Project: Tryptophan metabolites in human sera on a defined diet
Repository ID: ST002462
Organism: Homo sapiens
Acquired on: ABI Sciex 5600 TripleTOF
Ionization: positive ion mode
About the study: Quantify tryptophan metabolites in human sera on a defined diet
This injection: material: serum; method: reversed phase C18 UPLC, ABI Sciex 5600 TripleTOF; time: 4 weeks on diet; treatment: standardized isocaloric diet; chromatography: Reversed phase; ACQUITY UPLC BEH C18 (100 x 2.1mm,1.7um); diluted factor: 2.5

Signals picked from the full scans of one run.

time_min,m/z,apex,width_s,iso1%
19.05,385.801,1.1e2,16,-
19.05,241.277,1.1e2,28,-
19.05,203.197,1.0e2,14,-
19.05,283.292,9.9e1,32,-
19.05,417.822,9.8e1,18,-
19.05,199.114,9.7e1,16,-
19.05,380.293,9.4e1,16,-
19.05,181.102,8.8e1,23,-
19.05,221.136,8.7e1,18,-
19.05,373.138,8.7e1,41,-
19.05,185.135,8.4e1,21,-
19.05,255.257,8.3e1,18,-
19.05,223.193,8.2e1,16,-
19.05,426.363,7.8e1,11,-
19.05,311.181,7.3e1,16,-
19.05,121.111,7.2e1,23,-
19.05,341.342,7.0e1,32,-
19.05,229.167,5.7e1,44,-
19.09,424.826,3.7e2,18,57
19.09,321.246,2.8e2,18,-
19.09,244.216,2.7e2,9,-
19.09,209.175,2.6e2,14,-
19.09,221.198,2.4e2,14,-
19.09,173.095,2.1e2,55,-
19.09,208.191,1.9e2,14,-
19.09,193.177,1.9e2,18,-
19.09,266.200,1.9e2,18,-
19.09,349.222,1.9e2,62,-
19.09,173.148,1.5e2,11,-
19.09,261.160,1.4e2,21,-
19.09,391.375,1.4e2,21,-
19.09,372.791,1.3e2,12,61
19.09,163.163,8.8e1,14,-
19.09,309.235,7.1e1,18,-
19.09,81.527,5.2e1,12,-
19.13,250.203,3.5e2,18,-
19.13,305.190,3.2e2,80,-
19.13,398.805,2.3e2,23,73
19.13,350.334,2.1e2,12,61
19.13,191.162,1.9e2,9,-
19.13,211.191,1.9e2,14,-
19.13,351.324,1.6e2,18,-
19.13,406.338,1.5e2,14,-
19.13,380.286,1.4e2,14,-
19.13,175.166,1.3e2,21,-
19.13,379.289,1.3e2,28,-
19.13,386.805,1.2e2,18,-
19.13,399.338,1.1e2,28,-
19.13,198.205,1.1e2,7,-
19.13,301.176,1.0e2,25,-
19.13,397.882,9.0e1,14,-
19.13,147.128,8.1e1,21,-
19.13,213.167,7.2e1,23,-
19.13,420.806,6.1e1,18,-
19.13,107.094,5.6e1,32,-
19.13,111.127,5.4e1,23,-
19.13,267.151,4.8e1,16,-
19.13,291.189,3.6e1,23,-
19.17,144.009,9.7e1,37,-
19.17,69.017,2.9e1,18,-
19.24,151.125,7.1e1,18,-
19.24,97.961,6.9e1,32,-
19.24,235.229,6.0e1,87,-
19.24,139.052,5.1e1,46,-
19.24,148.100,4.0e1,30,-
19.24,105.079,2.6e1,37,-
19.28,137.975,1.1e2,14,-
19.32,132.014,2.5e2,30,-
19.32,123.125,3.2e1,25,-
19.36,116.986,1.7e2,37,-
19.36,279.123,1.2e2,25,-
19.36,219.079,8.1e1,18,-
19.36,153.105,7.2e1,18,-
19.55,145.048,1.1e2,37,-
19.55,143.051,5.2e1,28,-
19.55,109.973,3.7e1,18,-
19.55,62.986,3.5e1,23,-
19.55,177.181,3.1e1,16,-
19.55,98.068,2.0e1,23,-
19.59,158.017,3.0e2,23,-
19.59,130.019,2.6e2,18,-
19.59,235.194,1.6e2,9,-
19.59,355.101,1.3e2,23,-
19.59,187.077,9.2e1,60,-
19.59,182.003,7.0e1,30,-
19.59,178.139,7.0e1,14,-
19.59,88.987,6.0e1,14,-
19.59,162.066,5.7e1,23,-
19.59,95.960,5.5e1,30,-
19.59,197.140,5.3e1,23,-
19.59,203.072,4.3e1,14,-
19.59,116.081,4.0e1,18,-
19.59,181.103,3.0e1,14,-
19.59,161.109,2.8e1,18,-
19.63,111.089,3.6e1,23,-
19.67,121.036,5.1e1,23,-
19.74,102.020,5.3e2,9,-
19.74,104.017,3.9e2,41,-
19.74,262.883,3.6e2,11,-
19.74,161.027,3.2e2,14,-
19.74,220.134,3.1e2,21,-
19.74,293.885,1.9e2,11,-
19.74,187.976,1.9e2,11,-
19.74,155.016,1.6e2,18,-
19.74,465.498,1.5e2,18,-
19.74,141.082,1.3e2,14,-
19.74,200.096,1.2e2,21,-
19.74,140.975,1.0e2,18,-
19.74,155.099,7.0e1,14,-
19.74,145.969,6.8e1,16,-
19.74,91.019,5.4e1,23,-
19.78,122.974,1.9e2,37,-
19.78,115.016,1.8e1,16,-
19.82,140.081,1.1e2,16,-
19.82,153.070,6.4e1,9,-
19.82,101.067,4.1e1,23,-
19.82,83.054,3.8e1,18,-
